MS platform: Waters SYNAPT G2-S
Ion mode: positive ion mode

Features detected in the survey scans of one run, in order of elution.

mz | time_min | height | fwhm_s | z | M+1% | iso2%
393.209 | 9.92 | 3.9e2 | 28 | - | - | -
391.224 | 9.94 | 1.9e3 | 5 | - | - | -
619.858 | 9.94 | 1.6e3 | 5 | 2 | 62 | -
627.848 | 9.94 | 1.1e3 | 4 | 2 | 75 | -
617.383 | 9.94 | 9.8e2 | 5 | 2 | 63 | -
630.323 | 9.94 | 9.0e2 | 5 | - | - | -
605.834 | 9.94 | 7.8e2 | 4 | - | - | -
223.206 | 9.94 | 6.6e2 | 4 | - | - | -
401.170 | 9.94 | 5.8e2 | 5 | - | - | -
277.215 | 9.94 | 5.1e2 | 12 | - | - | -
121.065 | 9.94 | 4.9e2 | 5 | - | - | -
105.070 | 9.94 | 4.3e2 | 13 | - | - | -
614.483 | 9.96 | 2.4e3 | 8 | 1 | 39 | -
597.845 | 9.96 | 1.0e3 | 4 | 2 | 98 | -
550.431 | 9.96 | 9.7e2 | 19 | - | - | -
159.117 | 9.96 | 4.4e2 | 17 | - | - | -
600.322 | 9.96 | 4.1e2 | 4 | - | - | -
302.079 | 9.96 | 3.9e2 | 7 | - | - | -
619.438 | 9.98 | 2.8e3 | 8 | 1 | 35 | -
635.412 | 9.98 | 1.5e3 | 17 | 1 | 46 | -
191.179 | 9.98 | 1.3e3 | 6 | - | - | -
209.190 | 9.98 | 1.3e3 | 7 | - | - | -
575.412 | 9.99 | 2.7e3 | 16 | 1 | 35 | -
570.456 | 9.99 | 2.4e3 | 15 | 1 | 38 | -
591.385 | 9.99 | 1.8e3 | 14 | 1 | 39 | -
553.431 | 9.99 | 5.7e2 | 10 | - | - | -
455.348 | 10.02 | 6.2e2 | 15 | - | - | -
659.482 | 10.02 | 5.2e2 | 9 | - | - | -
636.397 | 10.02 | 4.5e2 | 16 | - | - | -
243.174 | 10.02 | 4.5e2 | 24 | - | - | -
526.430 | 10.04 | 2.9e3 | 14 | 1 | 28 | -
547.360 | 10.04 | 2.4e3 | 13 | 1 | 35 | -
311.215 | 10.04 | 1.0e3 | 7 | - | - | -
509.403 | 10.04 | 8.5e2 | 15 | - | - | -
399.214 | 10.04 | 7.9e2 | 13 | - | - | -
415.187 | 10.04 | 7.1e2 | 12 | - | - | -
476.328 | 10.04 | 3.7e2 | 13 | - | - | -
885.453 | 10.05 | 5.4e2 | 4 | - | - | -
388.139 | 10.05 | 4.3e2 | 7 | - | - | -
349.234 | 10.05 | 4.2e2 | 9 | - | - | -
325.233 | 10.07 | 7.8e2 | 7 | - | - | -
716.549 | 10.07 | 6.6e2 | 11 | - | - | -
721.505 | 10.07 | 6.1e2 | 9 | - | - | -
650.422 | 10.07 | 6.0e2 | 22 | - | - | -
737.482 | 10.07 | 5.0e2 | 11 | - | - | -
357.239 | 10.09 | 3.1e3 | 6 | - | - | -
313.213 | 10.09 | 3.0e3 | 6 | 1 | 19 | -
575.501 | 10.09 | 7.0e2 | 25 | - | - | -
565.364 | 10.09 | 6.2e2 | 8 | - | - | -
560.413 | 10.09 | 5.4e2 | 7 | - | - | -
760.575 | 10.09 | 4.2e2 | 8 | - | - | -
191.179 | 10.11 | 1.4e3 | 7 | - | - | -
537.318 | 10.11 | 1.0e3 | 10 | - | - | -
581.340 | 10.11 | 7.1e2 | 9 | 1 | 51 | -
565.373 | 10.11 | 6.6e2 | 10 | - | - | -
504.336 | 10.11 | 4.7e2 | 13 | - | - | -
499.361 | 10.11 | 4.7e2 | 6 | - | - | -
664.437 | 10.11 | 4.3e2 | 9 | - | - | -
664.380 | 10.11 | 4.0e2 | 11 | - | - | -
228.232 | 10.12 | 2.1e3 | 6 | - | - | -
649.446 | 10.12 | 1.1e3 | 7 | - | - | -
521.343 | 10.12 | 1.1e3 | 11 | - | - | -
665.421 | 10.12 | 1.0e3 | 5 | - | - | -
477.317 | 10.12 | 9.5e2 | 11 | - | - | -
693.457 | 10.12 | 8.7e2 | 14 | - | - | -
493.291 | 10.12 | 6.7e2 | 9 | - | - | -
516.388 | 10.12 | 6.6e2 | 9 | - | - | -
650.433 | 10.12 | 6.1e2 | 12 | - | - | -
307.224 | 10.12 | 4.8e2 | 12 | - | - | -
694.451 | 10.12 | 4.6e2 | 8 | - | - | -
557.346 | 10.12 | 4.2e2 | 6 | - | - | -
623.450 | 10.12 | 3.8e2 | 8 | - | - | -
161.132 | 10.12 | 3.5e2 | 9 | - | - | -
305.246 | 10.12 | 3.5e2 | 11 | - | - | -
263.237 | 10.14 | 2.5e3 | 6 | - | - | -
621.397 | 10.14 | 2.0e3 | 5 | - | - | -
600.467 | 10.14 | 1.8e3 | 5 | - | - | -
245.226 | 10.14 | 1.1e3 | 9 | - | - | -
815.694 | 10.14 | 8.4e2 | 16 | - | - | -
495.389 | 10.18 | 2.7e3 | 5 | - | - | -
489.218 | 10.18 | 2.6e3 | 5 | - | - | -
677.479 | 10.18 | 1.7e3 | 11 | - | - | -
628.497 | 10.18 | 1.6e3 | 13 | 1 | 36 | -
633.453 | 10.18 | 1.5e3 | 12 | - | - | -
672.524 | 10.18 | 1.5e3 | 10 | 1 | 42 | -
649.429 | 10.18 | 1.4e3 | 11 | - | - | -
483.407 | 10.18 | 4.7e2 | 11 | - | - | -
619.845 | 10.18 | 4.1e2 | 20 | - | - | -
241.235 | 10.18 | 4.0e2 | 9 | - | - | -
618.423 | 10.18 | 3.5e2 | 9 | - | - | -
385.154 | 10.20 | 1.6e3 | 4 | - | - | -
370.313 | 10.20 | 9.9e2 | 48 | - | - | -
133.086 | 10.20 | 6.0e2 | 11 | - | - | -
455.338 | 10.20 | 3.8e2 | 10 | - | - | -
589.427 | 10.22 | 2.7e3 | 13 | - | - | -
451.155 | 10.22 | 7.8e2 | 62 | - | - | -
356.297 | 10.24 | 3.1e3 | 55 | 1 | 29 | -
584.472 | 10.24 | 2.4e3 | 11 | 1 | 35 | -
605.403 | 10.24 | 2.0e3 | 13 | 1 | 35 | -
429.202 | 10.24 | 3.5e2 | 8 | - | - | -
925.760 | 10.25 | 7.3e2 | 18 | - | - | -
259.205 | 10.25 | 7.1e2 | 4 | - | - | -
327.251 | 10.25 | 6.4e2 | 6 | - | - | -
579.355 | 10.25 | 4.4e2 | 9 | - | - | -
257.189 | 10.25 | 4.3e2 | 8 | - | - | -
661.561 | 10.25 | 4.2e2 | 12 | - | - | -
540.446 | 10.27 | 2.8e3 | 16 | 1 | 34 | -
561.376 | 10.27 | 2.3e3 | 9 | 1 | 39 | -
237.221 | 10.27 | 1.9e3 | 6 | - | - | -
329.269 | 10.27 | 1.4e3 | 3 | - | - | -
219.211 | 10.27 | 1.3e3 | 6 | - | - | -
815.699 | 10.27 | 9.3e2 | 21 | - | - | -
523.420 | 10.27 | 7.2e2 | 13 | - | - | -
491.298 | 10.27 | 6.2e2 | 18 | - | - | -
339.288 | 10.27 | 5.1e2 | 31 | - | - | -
476.327 | 10.27 | 4.3e2 | 7 | - | - | -
305.246 | 10.29 | 7.5e2 | 11 | - | - | -
223.205 | 10.29 | 7.3e2 | 12 | - | - | -
255.231 | 10.29 | 6.2e2 | 11 | - | - | -
205.195 | 10.29 | 5.4e2 | 8 | - | - | -
118.065 | 10.29 | 3.9e2 | 15 | - | - | -
517.349 | 10.31 | 1.8e3 | 11 | 1 | 32 | -
655.882 | 10.31 | 5.2e2 | 18 | - | - | -
375.213 | 10.31 | 4.8e2 | 29 | - | - | -
714.474 | 10.31 | 3.8e2 | 11 | - | - | -
443.218 | 10.33 | 1.8e3 | 4 | - | - | -
427.244 | 10.33 | 1.5e3 | 7 | - | - | -
235.205 | 10.33 | 9.2e2 | 6 | - | - | -
496.419 | 10.35 | 1.7e3 | 13 | 1 | 35 | -
479.393 | 10.35 | 1.3e3 | 13 | - | - | -
337.273 | 10.35 | 9.6e2 | 54 | - | - | -
686.539 | 10.35 | 4.9e2 | 6 | - | - | -
691.495 | 10.36 | 6.3e2 | 10 | - | - | -
663.443 | 10.36 | 5.3e2 | 13 | - | - | -
241.177 | 10.36 | 4.6e2 | 8 | - | - | -
623.381 | 10.36 | 4.2e2 | 11 | - | - | -
736.491 | 10.36 | 4.1e2 | 11 | - | - | -
666.344 | 10.38 | 5.4e2 | 31 | - | - | -
637.968 | 10.38 | 4.6e2 | 11 | - | - | -
909.710 | 10.38 | 4.1e2 | 5 | - | - | -
688.362 | 10.40 | 4.9e2 | 30 | - | - | -
731.571 | 10.40 | 4.6e2 | 6 | - | - | -
325.271 | 10.40 | 4.3e2 | 4 | - | - | -
394.301 | 10.40 | 4.2e2 | 9 | - | - | -
647.466 | 10.42 | 8.7e2 | 11 | - | - | -
473.323 | 10.42 | 8.2e2 | 13 | - | - | -
435.366 | 10.42 | 7.8e2 | 13 | - | - | -
642.514 | 10.42 | 7.8e2 | 11 | - | - | -
730.565 | 10.42 | 5.9e2 | 13 | - | - | -
644.331 | 10.42 | 5.4e2 | 27 | - | - | -
633.864 | 10.42 | 5.1e2 | 35 | - | - | -
609.376 | 10.42 | 4.6e2 | 12 | - | - | -
367.188 | 10.43 | 1.9e3 | 5 | - | - | -
661.955 | 10.43 | 8.0e2 | 26 | - | - | -
271.205 | 10.43 | 7.2e2 | 6 | - | - | -
383.329 | 10.43 | 6.4e2 | 21 | - | - | -
619.416 | 10.43 | 6.2e2 | 11 | - | - | -
382.254 | 10.43 | 5.1e2 | 34 | - | - | -
618.432 | 10.43 | 5.0e2 | 18 | - | - | -
351.250 | 10.46 | 1.4e3 | 9 | - | - | -
598.487 | 10.46 | 1.0e3 | 11 | 1 | 52 | -
197.996 | 10.46 | 9.1e2 | 49 | - | - | -
283.263 | 10.46 | 6.9e2 | 41 | - | - | -
663.453 | 10.46 | 5.4e2 | 14 | - | - | -
365.156 | 10.46 | 5.2e2 | 22 | - | - | -
706.483 | 10.46 | 4.7e2 | 24 | - | - | -
603.443 | 10.48 | 1.1e3 | 14 | - | - | -
403.110 | 10.48 | 5.8e2 | 78 | - | - | -
636.890 | 10.48 | 5.6e2 | 24 | - | - | -
321.130 | 10.48 | 5.2e2 | 17 | - | - | -
570.457 | 10.49 | 1.3e3 | 4 | - | - | -
554.461 | 10.49 | 1.2e3 | 14 | - | - | -
575.410 | 10.49 | 9.3e2 | 8 | - | - | -
724.438 | 10.49 | 5.3e2 | 10 | - | - | -
409.183 | 10.49 | 5.0e2 | 34 | - | - | -
666.602 | 10.51 | 3.1e3 | 5 | 1 | 44 | -
531.383 | 10.51 | 2.2e3 | 5 | - | - | -
559.416 | 10.51 | 1.5e3 | 14 | - | - | -
672.420 | 10.51 | 7.3e2 | 44 | - | - | -
385.178 | 10.51 | 5.5e2 | 31 | - | - | -
658.901 | 10.51 | 5.5e2 | 24 | - | - | -
789.598 | 10.51 | 5.3e2 | 8 | - | - | -
526.430 | 10.53 | 2.3e3 | 5 | - | - | -
547.359 | 10.53 | 2.1e3 | 4 | - | - | -
465.377 | 10.53 | 1.8e3 | 4 | - | - | -
692.617 | 10.53 | 1.4e3 | 5 | - | - | -
575.392 | 10.53 | 7.9e2 | 10 | - | - | -
510.436 | 10.53 | 7.8e2 | 10 | - | - | -
642.421 | 10.53 | 5.8e2 | 16 | - | - | -
281.099 | 10.53 | 5.7e2 | 10 | - | - | -
337.104 | 10.53 | 5.4e2 | 7 | - | - | -
724.438 | 10.53 | 5.3e2 | 10 | - | - | -
156.132 | 10.53 | 5.3e2 | 8 | - | - | -
482.404 | 10.55 | 3.0e3 | 5 | - | - | -
503.334 | 10.55 | 2.6e3 | 5 | - | - | -
438.377 | 10.55 | 1.7e3 | 4 | - | - | -
140.951 | 10.55 | 6.9e2 | 8 | - | - | -
641.858 | 10.55 | 5.3e2 | 18 | - | - | -
337.235 | 10.56 | 2.6e3 | 8 | - | - | -
385.332 | 10.56 | 2.4e3 | 95 | 2 | 58 | -
